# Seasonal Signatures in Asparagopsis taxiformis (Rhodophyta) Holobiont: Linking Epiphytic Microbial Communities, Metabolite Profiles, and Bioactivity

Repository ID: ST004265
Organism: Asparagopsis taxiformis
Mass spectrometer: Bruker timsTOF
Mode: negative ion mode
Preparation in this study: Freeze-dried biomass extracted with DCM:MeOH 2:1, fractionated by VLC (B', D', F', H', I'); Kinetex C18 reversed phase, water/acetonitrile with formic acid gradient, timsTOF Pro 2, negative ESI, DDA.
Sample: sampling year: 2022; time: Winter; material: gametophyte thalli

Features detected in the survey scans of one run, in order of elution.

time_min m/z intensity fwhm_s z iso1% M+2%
6.04 448.8432 3.3e3 10 - - -
6.04 450.8409 3.3e3 9 - - -
6.04 624.5854 3.2e3 12 - - -
6.04 596.7242 3.1e3 6 - - -
6.04 716.5248 2.9e3 13 - - -
6.04 722.6387 2.8e3 7 - - -
6.04 628.5810 2.8e3 12 - - -
6.04 592.7279 2.8e3 9 - - -
6.04 646.5866 2.7e3 17 - - -
6.04 563.6949 2.7e3 4 - - -
6.04 712.5300 2.7e3 18 - - -
6.04 514.8001 2.6e3 8 - - -
6.04 512.8027 2.5e3 5 - - -
6.04 550.7363 2.4e3 6 - - -
6.04 567.6915 2.3e3 4 - - -
6.04 600.5955 2.0e3 9 - - -
6.04 802.5273 2.0e3 4 - - -
6.04 720.6396 1.9e3 6 - - -
6.04 548.7378 1.7e3 4 - - -
6.04 518.6725 1.6e3 14 - - -
6.04 630.5839 1.4e3 12 - - -
6.06 520.6709 5.9e3 57 - - -
6.06 662.6529 3.0e3 8 - - -
6.06 506.6723 2.8e3 9 - - -
6.06 514.6654 2.6e3 5 - - -
6.06 654.5796 2.5e3 13 - - -
6.06 239.1296 1.9e3 5 - - -
6.06 612.6199 1.8e3 7 - - -
6.06 428.7443 1.8e3 5 - - -
6.06 608.6249 1.2e3 5 - - -
6.06 710.5307 1.2e3 11 - - -
6.08 294.9042 2.8e3 135 - - -
6.08 560.5863 2.6e3 23 - - -
6.08 610.6233 1.7e3 7 - - -
6.08 416.8807 1.7e3 6 - - -
6.10 524.6675 5.4e3 26 - - -
6.10 416.7215 4.1e3 6 - - -
6.10 638.5128 3.5e3 6 - - -
6.10 640.5115 2.6e3 9 - - -
6.10 568.6302 2.2e3 6 - - -
6.10 566.6322 2.0e3 7 - - -
6.10 418.7187 2.0e3 5 - - -
6.12 684.5050 4.0e3 14 - - -
6.12 414.7232 3.0e3 6 - - -
6.12 394.7246 2.5e3 5 - - -
6.12 218.9310 2.1e3 6 - - -
6.14 496.8293 5.8e3 10 - - -
6.14 568.5061 4.9e3 8 - - -
6.14 410.6699 4.9e3 7 - - -
6.14 414.6662 4.7e3 7 - - -
6.14 498.8264 3.5e3 13 - - -
6.14 620.6588 3.5e3 19 - - -
6.14 494.8302 3.3e3 10 - - -
6.14 686.5015 3.2e3 11 - - -
6.14 812.8661 2.4e3 12 - - -
6.14 670.6404 2.2e3 24 - - -
6.14 690.4948 1.3e3 7 - - -
6.17 622.4874 4.5e3 10 - - -
6.17 576.4983 3.7e3 8 - - -
6.17 277.1806 3.0e3 7 - - -
6.17 688.4992 2.3e3 7 - - -
6.17 140.9784 1.8e3 50 - - -
6.17 367.2488 1.3e3 5 - - -
6.19 616.4930 5.0e3 10 - - -
6.19 694.5026 4.9e3 7 - - -
6.19 702.4996 2.6e3 11 - - -
6.19 558.5883 2.2e3 13 - - -
6.19 814.8640 2.1e3 11 - - -
6.19 670.5213 1.8e3 6 - - -
6.19 312.9143 1.7e3 46 - - -
6.19 240.7517 1.5e3 17 - - -
6.21 252.8332 5.7e3 9 - - -
6.21 296.8226 5.3e3 6 - - -
6.21 300.8188 5.1e3 6 - - -
6.21 538.7019 3.6e3 6 - - -
6.21 254.8311 3.2e3 6 - - -
6.21 250.8351 3.1e3 6 - - -
6.21 718.5089 2.9e3 15 - - -
6.21 766.4423 2.8e3 14 - - -
6.21 530.7119 2.7e3 6 - - -
6.21 410.7730 2.6e3 6 - - -
6.21 672.5187 2.4e3 10 - - -
6.21 720.5059 2.3e3 16 - - -
6.21 716.5148 2.1e3 11 - - -
6.21 728.5435 1.7e3 6 - - -
6.21 722.5036 1.6e3 14 - - -
6.24 604.5762 5.8e3 9 - - -
6.24 206.1552 5.5e3 9 - - -
6.24 590.5946 4.6e3 8 - - -
6.24 592.5923 4.4e3 7 - - -
6.24 399.1199 4.3e3 6 - - -
6.24 634.5882 3.3e3 11 - - -
6.24 632.5867 3.0e3 14 - - -
6.24 320.7418 2.4e3 6 - - -
6.24 636.5985 2.2e3 56 - - -
6.24 501.1137 2.1e3 6 - - -
6.24 366.7298 2.0e3 10 - - -
6.24 768.4413 1.8e3 9 - - -
6.24 520.8424 1.7e3 6 - - -
6.24 674.5173 1.6e3 9 - - -
6.27 690.5429 3.2e3 9 - - -
6.27 692.5399 2.8e3 7 - - -
6.27 642.5574 2.6e3 10 - - -
6.27 644.5563 2.2e3 8 - - -
6.27 650.6364 2.1e3 7 - - -
6.27 640.6483 2.1e3 10 - - -
6.27 630.5898 2.0e3 17 - - -
6.27 596.5829 2.0e3 9 - - -
6.27 688.5457 1.9e3 7 - - -
6.29 619.7071 5.4e3 7 - - -
6.29 647.7373 5.3e3 7 - - -
6.29 615.7119 5.0e3 7 - - -
6.29 651.7332 4.9e3 7 - - -
6.29 292.1921 4.8e3 6 - - -
6.29 727.6628 3.6e3 7 - - -
6.29 666.4798 3.6e3 7 - - -
6.29 733.6575 3.5e3 7 - - -
6.29 632.5024 3.3e3 6 - - -
6.29 352.2131 3.0e3 6 - - -
6.29 635.7204 2.8e3 6 - - -
6.29 664.4807 2.5e3 6 - - -
6.29 657.7220 2.2e3 5 - - -
6.29 544.7293 2.2e3 16 - - -
6.29 259.1916 1.5e3 25 - - -
6.29 100.9860 1.5e3 27 - - -
6.29 578.7302 1.1e3 9 - - -
6.31 722.4343 4.9e3 6 - - -
6.31 741.6438 4.5e3 5 - - -
6.31 724.4326 4.4e3 6 - - -
6.31 122.9677 4.1e3 246 - - -
6.31 642.5087 4.1e3 8 - - -
6.31 426.6833 3.9e3 6 - - -
6.31 310.8386 3.8e3 8 - - -
6.31 739.6464 3.8e3 6 - - -
6.31 414.6834 3.1e3 33 - - -
6.31 542.7312 3.0e3 9 - - -
6.31 644.5047 2.8e3 5 - - -
6.31 659.7190 2.7e3 5 - - -
6.31 508.6626 2.6e3 9 - - -
6.31 540.7336 2.5e3 16 - - -
6.31 506.6606 2.4e3 10 - - -
6.31 661.7177 2.2e3 5 - - -
6.31 576.7167 2.1e3 6 - - -
6.31 415.1148 1.7e3 5 - - -
6.31 512.6824 1.6e3 9 - - -
6.31 586.5819 1.6e3 16 - - -
6.31 758.5198 1.6e3 17 - - -
6.33 594.6078 4.3e3 18 - - -
6.33 622.5594 4.2e3 7 - - -
6.33 620.5617 4.1e3 7 - - -
6.33 592.6080 4.0e3 9 - - -
6.33 638.5971 2.8e3 53 - - -
6.33 590.6087 2.7e3 6 - - -
6.33 640.5959 2.7e3 30 - - -
6.33 624.5576 2.6e3 6 - - -
6.33 760.5153 2.4e3 9 - - -
6.33 624.4986 2.3e3 5 - - -
6.33 252.7520 1.6e3 9 - - -
6.35 223.0286 5.5e3 7 - - -
6.35 544.7916 5.3e3 7 - - -
6.35 666.5934 4.5e3 9 - - -
6.35 546.7906 4.2e3 7 - - -
6.35 668.5902 4.2e3 7 - - -
6.35 596.6058 2.4e3 25 - - -
6.35 670.5899 2.4e3 4 - - -
6.35 239.0601 2.4e3 4 - - -
6.35 596.6685 2.3e3 9 - - -
6.35 664.5940 2.1e3 4 - - -
6.35 752.6132 1.9e3 4 - - -
6.37 772.4129 4.0e3 6 - - -
6.37 594.6697 1.4e3 6 - - -
6.39 228.9321 4.8e3 253 - - -
6.39 668.5069 4.5e3 9 - - -
6.39 681.5174 3.9e3 8 - - -
6.39 782.4029 3.8e3 7 - - -
6.39 752.4266 3.7e3 12 - - -
6.39 754.4240 3.5e3 11 - - -
6.39 683.5147 3.3e3 8 - - -
6.39 725.5089 2.9e3 5 - - -
6.39 679.5201 2.7e3 6 - - -
6.39 662.5124 2.3e3 7 - - -
6.39 241.2175 1.6e3 20 - - -
6.41 664.5099 4.9e3 9 - - -
6.41 670.5049 2.8e3 14 - - -
6.41 756.4232 2.3e3 10 - - -
6.41 315.2542 1.6e3 8 - - -
6.41 685.5104 1.6e3 8 - - -
6.41 494.6732 1.2e3 10 - - -
6.43 290.7666 5.2e3 48 - - -
6.43 284.7418 4.9e3 60 - - -
6.43 750.4278 2.1e3 16 - - -
6.43 628.7716 1.4e3 7 - - -
6.44 672.6386 3.4e3 8 - - -
6.44 674.6356 3.2e3 4 - - -
6.44 354.9007 2.5e3 8 - - -
6.44 412.7497 2.1e3 11 - - -
6.44 550.6628 1.4e3 11 - - -
6.44 604.5906 1.4e3 6 - - -
6.46 764.4293 5.1e3 8 - - -
6.46 762.4308 4.6e3 8 - - -
